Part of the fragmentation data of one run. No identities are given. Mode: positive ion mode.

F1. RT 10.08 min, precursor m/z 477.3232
- 153.0516[79]
- 175.1199[61]
- 224.9103[55]
- 229.8473[54]
- 243.9387[46]
- 457.2429[52]
- 474.8023[70]
- 475.1128[100]
- 475.3226[82]
- 475.8003[54]
- 477.3200[999]

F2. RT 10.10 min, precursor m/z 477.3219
- 153.0537[62]
- 166.0921[20]
- 172.1112[24]
- 184.8952[38]
- 226.9500[19]
- 252.8802[18]
- 272.7034[25]
- 307.9184[23]
- 314.2511[26]
- 343.9004[21]
- 375.0132[32]
- 389.8581[18]
- 407.7022[20]
- 438.2542[18]
- 438.8961[20]
- 474.3038[23]
- 474.5639[20]
- 474.8061[25]
- 475.1006[22]
- 475.3294[41]
- 475.4141[25]
- 477.3197[999]

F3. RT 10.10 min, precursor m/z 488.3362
- 133.0826[43]
- 193.0813[44]
- 216.9439[52]
- 351.1988[54]
- 351.6937[54]
- 413.8053[45]
- 478.8399[52]
- 485.3476[79]
- 486.3434[66]
- 486.5001[50]
- 486.8081[42]
- 488.3331[999]

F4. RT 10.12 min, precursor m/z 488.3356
- 216.9231[68]
- 217.9268[89]
- 307.3594[68]
- 333.1923[70]
- 352.2024[72]
- 373.3034[74]
- 387.3343[80]
- 438.7371[99]
- 464.3130[87]
- 465.4459[107]
- 485.8111[76]
- 485.8462[68]
- 488.3321[999]

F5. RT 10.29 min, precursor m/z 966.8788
- 156.1067[36]
- 158.9620[57]
- 221.0432[36]
- 226.9497[81]
- 362.9430[39]
- 442.6935[39]
- 480.5649[36]
- 493.5456[50]
- 494.5657[999]
- 495.2982[479]
- 495.5679[189]
- 496.2897[67]
- 496.5070[33]
- 496.5711[74]
- 497.5830[33]
- 498.3135[45]
- 499.3360[33]
- 509.1999[34]
- 761.7303[33]
- 856.6883[38]
- 875.7140[33]
- 966.8656[101]

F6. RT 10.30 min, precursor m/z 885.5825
- 158.9647[36]
- 171.0064[31]
- 226.9501[55]
- 301.1380[70]
- 319.1528[30]
- 321.8680[30]
- 413.2661[424]
- 413.4890[36]
- 414.2675[78]
- 415.2654[34]
- 430.9139[36]
- 492.5512[30]
- 493.7220[32]
- 494.5645[999]
- 495.2989[870]
- 495.5671[442]
- 495.6627[34]
- 496.3023[247]
- 496.5769[111]
- 497.3008[90]
- 498.3142[46]
- 608.8511[30]

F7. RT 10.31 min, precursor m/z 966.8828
- 158.9672[84]
- 174.9407[49]
- 226.9508[45]
- 306.9025[54]
- 354.9157[50]
- 388.8596[52]
- 413.2584[49]
- 419.8553[52]
- 430.8974[45]
- 473.3154[58]
- 474.3812[49]
- 492.3519[42]
- 492.5433[50]
- 494.5663[999]
- 495.2987[356]
- 495.5692[334]
- 496.3061[95]
- 496.5658[105]
- 497.3088[54]
- 828.8262[61]
- 926.7064[53]
- 966.8800[47]

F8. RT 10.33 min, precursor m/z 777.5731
- 80.9490[74]
- 142.9363[78]
- 226.9460[100]
- 242.9247[74]
- 243.9339[78]
- 245.0823[74]
- 267.0045[95]
- 301.1380[141]
- 320.8771[86]
- 370.7086[82]
- 391.2805[579]
- 392.2841[160]
- 406.9508[78]
- 413.2681[999]
- 414.2701[190]
- 431.2489[73]
- 439.1586[78]
- 452.3571[73]
- 495.3067[115]
- 575.8280[84]
- 774.8901[100]
- 777.5714[755]

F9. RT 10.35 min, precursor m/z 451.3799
- 180.9863[82]
- 209.9161[77]
- 226.9445[60]
- 263.1354[58]
- 358.7357[75]
- 372.1586[58]
- 413.2682[154]
- 449.1626[62]
- 449.2216[58]
- 451.3758[999]

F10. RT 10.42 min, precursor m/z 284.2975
- 266.2823[14]
- 284.2968[999]

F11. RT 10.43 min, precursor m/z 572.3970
- 202.1239[213]
- 203.1266[46]
- 220.1275[42]
- 221.1208[55]
- 226.9539[72]
- 231.1195[41]
- 248.1281[80]
- 249.1315[62]
- 260.8902[40]
- 261.0220[40]
- 266.1472[115]
- 267.1251[40]
- 318.1940[54]
- 346.7892[40]
- 349.1579[51]
- 400.2423[97]
- 401.2463[56]
- 460.2711[103]
- 530.5271[67]
- 569.5652[56]
- 570.3783[41]
- 572.3919[999]

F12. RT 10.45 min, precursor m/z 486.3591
- 262.1003[42]
- 279.2002[45]
- 350.9602[46]
- 352.7970[30]
- 374.2291[52]
- 377.2560[50]
- 420.1741[38]
- 462.1975[38]
- 483.3009[37]
- 483.4030[49]
- 483.5859[38]
- 483.8091[46]
- 484.4931[46]
- 486.3568[999]

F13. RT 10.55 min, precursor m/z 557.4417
- 106.9537[73]
- 158.9648[56]
- 200.8687[69]
- 216.9262[55]
- 226.9514[132]
- 284.8075[52]
- 286.9081[62]
- 352.8081[62]
- 352.8885[62]
- 371.1763[60]
- 382.8235[63]
- 386.9861[66]
- 390.7814[65]
- 448.2477[54]
- 464.5321[60]
- 533.0253[55]
- 554.2834[77]
- 554.3581[157]
- 554.8777[85]
- 555.3457[54]
- 555.8495[56]
- 557.4424[999]

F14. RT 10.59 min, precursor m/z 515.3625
- 107.9645[101]
- 158.9671[86]
- 184.8889[86]
- 207.1394[97]
- 226.9527[244]
- 242.9235[86]
- 321.8641[108]
- 331.2657[104]
- 379.8263[91]
- 446.8869[101]
- 452.4326[76]
- 453.7930[69]
- 512.3173[63]
- 513.3216[63]
- 513.4113[999]

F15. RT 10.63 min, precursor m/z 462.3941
- 127.0674[202]
- 158.9608[152]
- 165.0930[190]
- 185.8896[164]
- 226.9125[164]
- 226.9511[384]
- 228.1514[164]
- 228.9036[156]
- 230.9074[148]
- 235.1289[152]
- 242.2778[160]
- 306.2300[148]
- 352.8116[148]
- 418.8813[185]
- 447.4068[143]
- 462.3904[999]

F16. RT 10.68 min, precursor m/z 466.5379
- 214.2550[12]
- 226.9502[37]
- 237.9957[12]
- 242.2905[18]
- 243.2845[20]
- 270.3177[24]
- 283.8718[12]
- 324.1430[17]
- 362.9337[18]
- 379.8190[12]
- 396.8281[12]
- 397.0343[13]
- 399.2105[13]
- 406.4047[13]
- 421.2267[13]
- 421.7416[13]
- 425.3749[14]
- 431.2941[17]
- 463.4049[13]
- 464.2402[13]
- 464.2874[13]
- 466.5348[999]

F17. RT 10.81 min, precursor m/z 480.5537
- 184.9005[65]
- 191.9021[60]
- 224.2302[71]
- 243.9588[71]
- 268.3004[68]
- 350.2369[83]
- 358.2421[62]
- 375.1980[57]
- 441.2908[89]
- 450.7458[68]
- 478.2328[58]
- 478.3301[57]
- 478.5321[42]
- 480.5497[999]

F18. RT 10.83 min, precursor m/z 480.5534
- 184.8869[49]
- 223.1079[66]
- 257.3027[57]
- 271.1375[59]
- 282.7696[55]
- 284.3079[46]
- 297.8233[37]
- 352.8976[45]
- 407.7821[46]
- 409.7740[52]
- 414.2665[61]
- 441.3062[101]
- 444.6896[46]
- 445.2774[45]
- 460.3246[61]
- 478.3136[59]
- 478.5302[54]
- 480.5498[999]

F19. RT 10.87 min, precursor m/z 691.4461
- 90.9759[80]
- 205.0845[132]
- 224.1015[99]
- 226.9498[228]
- 251.0876[156]
- 320.9645[82]
- 354.8362[84]
- 362.9403[82]
- 423.8852[90]
- 488.7711[90]
- 513.6962[99]
- 519.3038[78]
- 583.3445[80]
- 631.4177[156]
- 632.4560[216]
- 649.5330[88]
- 658.4555[107]
- 687.4213[93]
- 688.6038[181]
- 689.5039[144]
- 689.5735[86]
- 691.4456[999]

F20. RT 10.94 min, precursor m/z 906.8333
- 158.9641[181]
- 183.2128[75]
- 226.9514[999]
- 227.9488[87]
- 294.9358[87]
- 362.9268[114]
- 387.1738[96]
- 393.2126[94]
- 405.8392[77]
- 418.7835[81]
- 430.9136[108]
- 431.9103[146]
- 452.4861[75]
- 453.4922[92]
- 467.5568[75]
- 566.9005[171]
- 634.8730[194]
- 702.8632[208]
- 770.8525[81]
- 838.8331[90]
- 889.7774[77]
- 903.5450[85]

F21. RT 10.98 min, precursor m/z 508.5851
- 122.0604[9]
- 158.9644[7]
- 166.0890[8]
- 184.8919[8]
- 226.9546[11]
- 256.2582[7]
- 256.2963[10]
- 264.9653[9]
- 306.2119[12]
- 306.8972[20]
- 370.9683[8]
- 371.1680[14]
- 414.7722[7]
- 443.9168[8]
- 453.7821[8]
- 465.2304[9]
- 471.1074[16]
- 471.3161[8]
- 483.9476[9]
- 506.5192[20]
- 506.5573[14]
- 508.5801[999]

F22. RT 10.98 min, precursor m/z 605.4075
- 121.0641[55]
- 158.9644[55]
- 179.0692[90]
- 181.0769[66]
- 197.0837[107]
- 207.0689[63]
- 225.0751[89]
- 268.9587[62]
- 269.8407[57]
- 269.9617[54]
- 284.2905[69]
- 331.1929[66]
- 332.1970[63]
- 336.8456[53]
- 350.8546[55]
- 433.2482[100]
- 493.2731[150]
- 545.3871[111]
- 602.5898[54]
- 603.4077[80]
- 603.4542[117]
- 605.3994[999]

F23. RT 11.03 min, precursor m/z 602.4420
- 133.0663[254]
- 158.9673[158]
- 161.0581[527]
- 179.0710[267]
- 189.0566[310]
- 197.0819[267]
- 207.0652[382]
- 225.0774[999]
- 226.9477[168]
- 239.0255[158]
- 299.1545[201]
- 321.1309[228]
- 362.9256[303]
- 376.2086[165]
- 430.9184[257]
- 433.2563[818]
- 493.2728[237]
- 495.0629[162]
- 545.3851[458]
- 599.4045[204]
- 600.4254[659]
- 602.4352[412]

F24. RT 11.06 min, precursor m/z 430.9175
- 90.9780[76]
- 156.9884[31]
- 157.0733[26]
- 158.9633[213]
- 159.9701[29]
- 184.8896[26]
- 196.1073[33]
- 219.2451[25]
- 226.9519[999]
- 227.0729[29]
- 227.9527[99]
- 250.8867[55]
- 252.8750[34]
- 294.9345[104]
- 318.8999[32]
- 329.2440[26]
- 362.2309[27]
- 362.9279[43]
- 364.9292[33]
- 405.3661[40]
- 409.1980[34]
- 429.3305[32]

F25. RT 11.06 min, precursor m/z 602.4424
- 86.0112[183]
- 105.0723[176]
- 161.0613[474]
- 179.0701[288]
- 189.0520[216]
- 197.0795[169]
- 207.0192[176]
- 207.0656[402]
- 225.0756[923]
- 226.9509[643]
- 281.1340[251]
- 321.1304[248]
- 362.9302[298]
- 411.2738[172]
- 433.2545[676]
- 490.3091[212]
- 493.2739[381]
- 545.3802[439]
- 546.3831[198]
- 599.3949[212]
- 600.4247[518]
- 602.4396[999]

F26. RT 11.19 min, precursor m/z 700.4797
- 158.9642[296]
- 216.1002[130]
- 219.1567[71]
- 226.9501[312]
- 227.9558[161]
- 228.1484[81]
- 274.1473[133]
- 275.1290[74]
- 293.1549[71]
- 301.1695[83]
- 302.1386[90]
- 362.9305[278]
- 430.9130[461]
- 433.3385[71]
- 445.2565[72]
- 480.2516[77]
- 498.9020[216]
- 528.3264[114]
- 566.8824[171]
- 640.4541[95]
- 685.5117[95]
- 700.4810[999]

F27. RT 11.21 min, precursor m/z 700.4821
- 135.0528[69]
- 158.9627[188]
- 226.9505[591]
- 227.9528[55]
- 246.1509[61]
- 274.1385[66]
- 284.1268[64]
- 294.9410[122]
- 320.1482[93]
- 321.1490[60]
- 362.9239[205]
- 430.9126[656]
- 431.9215[56]
- 498.9035[184]
- 499.9059[51]
- 528.3280[59]
- 529.3255[67]
- 566.8903[260]
- 589.3614[75]
- 640.4514[55]
- 641.4572[94]
- 700.4744[999]

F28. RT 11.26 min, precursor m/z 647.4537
- 109.1027[80]
- 226.9502[87]
- 270.9801[68]
- 280.2649[84]
- 283.3320[86]
- 315.8474[112]
- 361.3147[66]
- 379.9236[84]
- 423.1959[68]
- 424.1959[91]
- 447.2113[80]
- 464.0899[71]
- 535.3271[280]
- 536.9516[70]
- 537.3253[75]
- 579.8655[71]
- 644.4158[77]
- 644.5927[73]
- 645.4933[193]
- 645.5412[112]
- 645.8060[70]
- 647.4502[999]

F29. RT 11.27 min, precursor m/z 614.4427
- 107.9604[64]
- 184.9139[67]
- 216.9230[128]
- 226.9501[74]
- 269.9621[65]
- 270.9769[60]
- 311.9228[62]
- 320.8689[64]
- 353.7205[87]
- 362.9283[112]
- 379.9225[60]
- 390.1860[94]
- 414.1974[67]
- 436.2267[69]
- 441.3005[67]
- 445.2688[81]
- 481.2113[62]
- 502.3142[257]
- 503.3183[62]
- 606.4811[62]
- 611.6450[67]
- 614.4361[999]

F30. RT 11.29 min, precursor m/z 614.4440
- 123.9436[59]
- 124.0743[42]
- 133.9840[53]
- 206.1383[62]
- 226.9518[59]
- 279.9253[50]
- 298.9423[51]
- 309.3132[42]
- 316.1259[42]
- 320.8655[53]
- 348.8154[42]
- 381.9205[43]
- 390.1883[79]
- 392.8339[46]
- 428.2286[46]
- 447.2453[42]
- 493.5428[42]
- 502.3160[131]
- 503.3178[104]
- 573.0468[53]
- 577.8547[45]
- 614.4390[999]

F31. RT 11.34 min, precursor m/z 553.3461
- 195.1000[21]
- 255.2947[24]
- 349.0836[24]
- 385.1614[28]
- 414.8954[28]
- 440.2025[22]
- 441.2148[122]
- 442.2173[41]
- 493.5548[21]
- 497.2802[999]
- 498.2825[379]
- 499.2789[64]
- 518.3183[26]
- 550.5898[27]
- 550.6415[61]
- 551.6247[34]
- 553.3415[45]

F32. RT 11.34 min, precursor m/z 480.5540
- 242.2848[79]
- 245.9496[79]
- 270.3095[82]
- 314.0749[86]
- 381.3145[88]
- 441.2938[79]
- 478.5223[75]
- 480.5508[999]

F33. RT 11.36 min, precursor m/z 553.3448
- 135.0577[51]
- 159.9654[47]
- 226.9523[70]
- 250.1847[53]
- 254.2401[56]
- 254.2972[56]
- 284.8289[55]
- 374.8440[63]
- 430.9149[51]
- 441.2162[108]
- 442.2152[60]
- 496.5264[48]
- 497.2797[999]
- 498.2844[236]
- 499.2869[71]
- 509.1837[53]
- 511.4363[54]
- 515.3055[48]
- 528.9810[60]
- 550.4998[56]
- 550.6346[61]
- 551.3470[55]

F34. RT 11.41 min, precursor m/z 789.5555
- 124.0853[66]
- 158.9656[53]
- 226.9510[188]
- 235.0946[62]
- 261.0766[47]
- 279.0851[109]
- 280.0962[50]
- 362.9279[90]
- 447.8942[59]
- 498.9031[65]
- 515.8970[72]
- 583.8679[48]
- 617.3975[47]
- 618.4086[55]
- 634.8738[64]
- 651.8590[46]
- 729.5302[89]
- 730.5344[96]
- 786.5776[80]
- 787.5266[84]
- 787.5820[139]
- 789.5494[999]

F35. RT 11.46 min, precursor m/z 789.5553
- 158.9642[41]
- 226.9512[234]
- 242.9270[49]
- 279.0849[116]
- 280.0920[53]
- 297.0966[46]
- 353.1571[41]
- 362.9271[97]
- 380.2153[41]
- 430.9018[55]
- 515.8961[77]
- 516.8877[50]
- 617.4015[49]
- 634.8902[47]
- 674.4727[47]
- 677.4293[105]
- 723.4977[43]
- 729.5258[89]
- 786.5857[55]
- 787.5728[129]
- 787.7955[42]
- 789.5492[999]

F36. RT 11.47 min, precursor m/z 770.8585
- 158.9659[261]
- 165.0932[92]
- 217.0788[77]
- 226.9524[999]
- 242.9280[75]
- 284.8119[80]
- 297.7429[80]
- 328.1151[90]
- 354.9125[94]
- 362.8416[75]
- 362.9291[308]
- 363.9262[75]
- 430.9152[239]
- 498.9040[294]
- 566.8948[159]
- 567.8832[102]
- 623.4110[94]
- 631.4675[90]
- 634.8856[239]
- 637.8806[102]
- 654.6176[80]
- 699.0441[86]

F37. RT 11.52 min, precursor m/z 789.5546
- 158.9641[73]
- 207.0988[40]
- 226.9497[228]
- 233.0820[56]
- 235.1050[73]
- 243.9393[48]
- 251.0954[42]
- 279.0840[43]
- 362.9243[45]
- 379.9108[40]
- 420.8896[42]
- 430.9163[71]
- 447.9083[79]
- 583.8748[60]
- 617.4020[52]
- 651.8660[57]
- 677.4213[47]
- 729.5285[134]
- 730.5135[45]
- 786.5795[83]
- 787.5853[95]
- 789.5511[999]

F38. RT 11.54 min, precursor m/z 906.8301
- 169.0498[102]
- 226.9518[999]
- 242.9263[97]
- 269.9594[106]
- 311.1472[141]
- 356.3425[99]
- 362.9319[316]
- 402.3676[123]
- 412.2400[117]
- 430.9082[190]
- 498.8957[117]
- 520.2437[99]
- 566.8906[162]
- 575.3033[117]
- 634.8830[340]
- 635.8715[138]
- 702.8653[173]
- 770.8450[298]
- 804.8428[104]
- 903.5695[162]
- 903.6594[110]
- 903.7338[121]

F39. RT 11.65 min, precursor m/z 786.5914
- 126.1069[245]
- 158.9654[359]
- 226.9514[775]
- 228.9581[245]
- 234.0843[250]
- 251.0858[416]
- 261.0746[448]
- 279.0869[999]
- 280.1022[270]
- 294.9368[338]
- 297.1022[484]
- 314.0149[245]
- 353.1655[390]
- 362.9253[681]
- 430.9144[276]
- 472.8875[239]
- 617.3992[328]
- 634.8882[307]
- 670.5145[239]
- 729.5288[354]
- 784.5721[338]
- 786.5840[479]

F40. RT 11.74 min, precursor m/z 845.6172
- 158.9643[39]
- 189.0947[30]
- 226.9518[120]
- 235.0970[30]
- 261.0877[22]
- 279.0860[60]
- 362.9268[29]
- 430.9172[26]
- 442.8705[30]
- 561.3416[26]
- 566.8870[23]
- 634.8836[24]
- 674.4620[26]
- 733.4819[44]
- 734.4890[54]
- 735.4973[29]
- 785.5925[51]
- 786.5939[33]
- 787.5936[36]
- 842.6473[103]
- 843.6462[97]
- 845.6113[999]

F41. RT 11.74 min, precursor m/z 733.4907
- 158.9631[162]
- 161.1076[73]
- 190.0940[70]
- 207.1023[119]
- 226.9518[431]
- 227.9581[85]
- 233.0838[230]
- 252.9056[77]
- 261.0850[71]
- 262.0755[71]
- 279.0873[172]
- 362.9252[216]
- 430.9123[192]
- 460.8890[82]
- 561.3469[210]
- 562.3467[141]
- 566.8924[74]
- 673.4668[328]
- 674.4658[118]
- 692.8326[76]
- 730.5320[76]
- 733.4867[999]

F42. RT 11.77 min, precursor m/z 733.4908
- 158.9664[123]
- 189.1106[77]
- 191.0754[112]
- 226.9504[488]
- 233.0848[117]
- 235.0946[96]
- 279.0876[341]
- 280.0901[109]
- 297.0994[117]
- 430.9124[383]
- 495.5716[77]
- 498.9060[89]
- 561.3479[115]
- 617.3897[123]
- 621.3495[114]
- 647.9264[77]
- 673.4692[261]
- 674.4727[167]
- 675.4858[77]
- 730.5323[139]
- 731.5265[118]
- 733.4805[999]

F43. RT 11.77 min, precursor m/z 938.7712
- 90.9779[89]
- 130.1617[93]
- 226.9535[999]
- 227.9503[98]
- 242.9242[107]
- 362.9259[145]
- 374.1628[89]
- 405.3055[100]
- 425.1403[91]
- 430.9145[205]
- 431.9262[138]
- 495.5361[100]
- 499.8876[98]
- 566.8826[134]
- 634.8751[136]
- 770.8565[116]
- 773.2763[93]
- 804.8446[93]
- 873.8478[91]
- 880.6413[98]
- 902.2932[93]
- 934.7018[131]

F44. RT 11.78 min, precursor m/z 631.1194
- 158.9633[292]
- 205.1589[97]
- 226.9518[713]
- 352.2132[85]
- 361.8480[126]
- 361.9616[100]
- 362.9255[262]
- 430.9147[999]
- 431.9220[106]
- 496.9464[120]
- 511.3715[79]
- 520.4308[81]
- 521.3132[156]
- 534.5509[95]
- 540.7442[81]
- 598.8047[102]
- 627.5607[162]
- 627.6703[81]
- 628.4684[89]
- 628.6207[100]
- 629.5297[93]
- 631.1136[181]

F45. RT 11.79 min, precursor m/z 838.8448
- 158.9633[181]
- 226.9516[999]
- 227.9502[82]
- 243.9483[83]
- 279.0955[80]
- 362.9232[431]
- 371.8228[96]
- 401.9415[71]
- 430.9107[129]
- 430.9741[72]
- 431.9214[78]
- 498.8930[185]
- 521.3358[72]
- 566.8790[321]
- 616.3758[72]
- 634.8765[210]
- 678.7354[76]
- 699.4665[72]
- 702.8655[265]
- 703.8719[80]
- 730.5130[96]
- 770.8535[152]

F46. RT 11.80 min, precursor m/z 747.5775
- 161.0133[77]
- 226.9508[437]
- 242.9297[142]
- 243.9409[131]
- 472.9238[83]
- 494.5564[95]
- 495.5303[85]
- 495.5949[87]
- 521.3015[188]
- 523.3224[89]
- 525.2717[89]
- 635.4401[192]
- 636.4431[142]
- 637.3945[87]
- 675.4364[81]
- 685.5764[83]
- 709.3774[259]
- 744.7912[99]
- 744.8282[184]
- 745.5528[297]
- 745.8344[79]
- 747.5710[999]

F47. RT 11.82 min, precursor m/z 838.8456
- 62.9184[63]
- 158.9686[55]
- 226.9512[999]
- 227.9557[96]
- 252.8788[70]
- 279.0969[70]
- 294.9434[125]
- 363.9283[58]
- 430.9107[172]
- 452.7952[70]
- 465.2249[73]
- 466.2515[58]
- 498.9014[93]
- 566.8892[199]
- 567.8933[66]
- 597.0118[57]
- 634.8763[172]
- 702.8561[225]
- 717.5418[58]
- 730.5322[85]
- 731.5189[79]
- 770.8705[66]

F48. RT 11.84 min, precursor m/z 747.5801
- 158.9666[138]
- 205.0899[90]
- 226.9508[499]
- 229.1224[110]
- 269.0886[88]
- 375.2309[107]
- 449.2405[86]
- 472.9134[112]
- 476.9359[90]
- 494.5383[86]
- 498.9031[144]
- 633.4660[103]
- 635.4395[438]
- 636.4469[260]
- 648.8063[90]
- 685.5971[88]
- 709.3787[230]
- 710.3840[122]
- 728.7870[86]
- 744.8216[114]
- 745.5667[241]
- 747.5699[999]

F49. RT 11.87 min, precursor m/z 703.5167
- 158.9636[230]
- 193.0892[41]
- 226.9513[647]
- 227.9554[62]
- 294.9343[45]
- 362.9258[144]
- 430.9124[651]
- 431.9108[54]
- 479.2589[85]
- 480.2670[88]
- 482.8759[47]
- 498.8985[139]
- 498.9493[46]
- 499.8923[55]
- 566.8907[117]
- 591.3851[283]
- 592.3934[110]
- 593.3744[45]
- 679.9307[45]
- 700.6484[43]
- 700.7432[54]
- 703.5098[999]

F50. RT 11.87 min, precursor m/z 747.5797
- 226.9520[324]
- 268.9557[52]
- 301.1691[52]
- 306.9022[54]
- 388.8474[51]
- 391.1665[54]
- 418.3066[54]
- 447.8951[80]
- 494.5569[56]
- 515.3174[66]
- 551.7040[75]
- 608.8751[56]
- 633.4218[54]
- 635.4498[155]
- 636.4491[171]
- 677.4419[58]
- 688.4844[62]
- 709.3707[125]
- 710.3917[94]
- 744.8356[118]
- 745.5606[66]
- 747.5759[999]

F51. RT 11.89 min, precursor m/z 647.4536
- 146.1182[63]
- 193.0599[42]
- 211.0635[44]
- 226.9495[120]
- 335.2182[55]
- 335.2620[41]
- 362.9196[60]
- 398.8280[49]
- 406.1926[67]
- 423.2062[54]
- 430.9116[60]
- 461.2497[72]
- 492.5098[47]
- 494.5659[41]
- 535.3255[237]
- 536.3245[77]
- 537.3254[58]
- 592.3909[46]
- 644.5740[52]
- 644.9099[42]
- 645.4971[173]
- 647.4479[999]

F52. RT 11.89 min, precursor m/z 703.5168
- 91.9848[38]
- 127.1568[35]
- 158.9651[231]
- 174.0989[36]
- 226.9512[311]
- 243.9394[34]
- 286.0718[34]
- 293.7065[47]
- 362.9253[176]
- 367.1374[32]
- 430.9139[297]
- 431.9196[47]
- 433.9509[41]
- 479.2634[63]
- 498.8916[50]
- 517.3112[42]
- 566.8911[157]
- 591.3879[260]
- 592.3820[94]
- 647.4395[33]
- 701.5733[50]
- 703.5073[999]

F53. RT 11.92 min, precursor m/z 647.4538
- 158.9630[13]
- 226.9485[42]
- 243.9378[9]
- 259.9096[9]
- 362.9220[23]
- 366.4204[10]
- 423.1966[17]
- 424.1980[17]
- 430.9198[15]
- 442.8731[12]
- 446.8842[18]
- 447.9071[16]
- 459.8454[9]
- 498.8907[13]
- 515.8859[10]
- 535.3224[34]
- 536.3372[17]
- 537.3329[11]
- 583.8781[10]
- 644.6301[13]
- 645.4962[21]
- 647.4478[999]

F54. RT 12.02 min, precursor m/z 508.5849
- 94.0583[15]
- 122.0629[14]
- 184.8951[15]
- 223.0396[13]
- 226.9513[14]
- 235.1428[13]
- 256.2557[13]
- 256.3051[18]
- 257.2943[17]
- 270.3157[15]
- 279.1999[18]
- 357.0564[17]
- 393.3154[15]
- 424.8581[14]
- 434.4332[14]
- 439.1487[18]
- 441.8948[14]
- 460.8460[16]
- 489.8205[17]
- 505.3438[19]
- 506.5424[48]
- 508.5811[999]

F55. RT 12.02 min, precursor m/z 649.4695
- 149.0564[86]
- 159.9677[90]
- 193.0618[118]
- 195.0632[156]
- 213.0746[158]
- 214.0792[108]
- 226.9550[196]
- 254.2778[98]
- 340.3440[104]
- 362.9236[168]
- 379.9119[144]
- 420.8961[88]
- 446.9802[92]
- 447.9009[176]
- 477.3216[116]
- 535.3158[290]
- 589.4469[226]
- 634.8826[126]
- 636.4080[106]
- 647.4433[689]
- 647.5629[102]
- 649.4669[999]

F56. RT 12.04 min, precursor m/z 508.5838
- 171.0482[17]
- 216.9233[17]
- 225.1162[19]
- 226.2584[19]
- 226.9535[33]
- 227.2115[19]
- 246.9085[23]
- 253.8844[17]
- 256.3035[27]
- 258.8301[16]
- 284.2864[21]
- 298.2305[20]
- 302.1756[19]
- 308.8724[17]
- 349.3473[16]
- 375.0092[16]
- 421.1739[16]
- 440.1591[18]
- 472.7617[20]
- 506.4541[28]
- 506.5650[43]
- 508.5812[999]

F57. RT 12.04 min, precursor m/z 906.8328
- 146.1150[71]
- 158.9649[117]
- 226.9499[999]
- 246.0117[88]
- 320.8656[71]
- 342.2266[80]
- 362.9243[347]
- 430.9113[274]
- 498.9003[112]
- 515.2415[93]
- 566.8909[146]
- 573.1661[71]
- 576.2657[163]
- 634.8743[177]
- 661.2944[114]
- 702.8688[71]
- 703.8783[87]
- 770.8492[226]
- 774.7176[71]
- 805.8385[68]
- 842.6329[87]
- 903.5729[85]

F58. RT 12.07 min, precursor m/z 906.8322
- 158.9659[70]
- 226.9525[999]
- 227.9516[97]
- 263.1129[72]
- 294.9389[97]
- 362.9249[178]
- 364.9333[105]
- 430.9138[288]
- 431.9106[78]
- 498.8994[139]
- 575.2637[105]
- 576.2604[145]
- 593.4750[73]
- 634.8802[167]
- 661.2947[106]
- 662.3099[152]
- 702.8604[94]
- 703.5063[73]
- 770.8422[145]
- 903.5615[163]
- 903.6285[97]
- 904.5557[99]

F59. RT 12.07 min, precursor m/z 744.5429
- 187.0718[185]
- 205.0907[289]
- 226.9502[257]
- 233.0833[461]
- 251.0914[718]
- 269.1013[676]
- 305.1783[236]
- 308.1489[276]
- 463.2304[175]
- 472.9002[159]
- 515.3313[162]
- 521.3112[167]
- 522.2977[167]
- 575.3427[148]
- 633.4311[228]
- 634.4382[180]
- 684.5204[239]
- 687.4783[201]
- 688.4920[225]
- 709.3850[337]
- 742.5255[196]
- 744.5349[999]

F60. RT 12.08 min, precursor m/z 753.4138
- 158.9649[41]
- 223.9442[46]
- 226.9508[110]
- 263.1452[46]
- 347.9723[45]
- 430.9110[41]
- 471.1489[41]
- 694.3521[56]
- 695.3463[77]
- 696.3486[59]
- 697.3749[45]
- 709.3790[965]
- 709.4637[72]
- 710.3838[934]
- 710.7164[43]
- 711.3818[999]
- 712.3855[371]
- 713.3807[155]
- 749.5051[146]
- 750.4116[67]
- 750.5089[92]
- 750.8505[59]

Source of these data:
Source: Cyanobacteria
Instrument: maXis
Preparation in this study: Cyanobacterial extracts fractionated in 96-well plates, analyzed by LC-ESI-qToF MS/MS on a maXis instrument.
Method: LC-ESI-qToF MS/MS, maXis
Project: Cyanobacteria
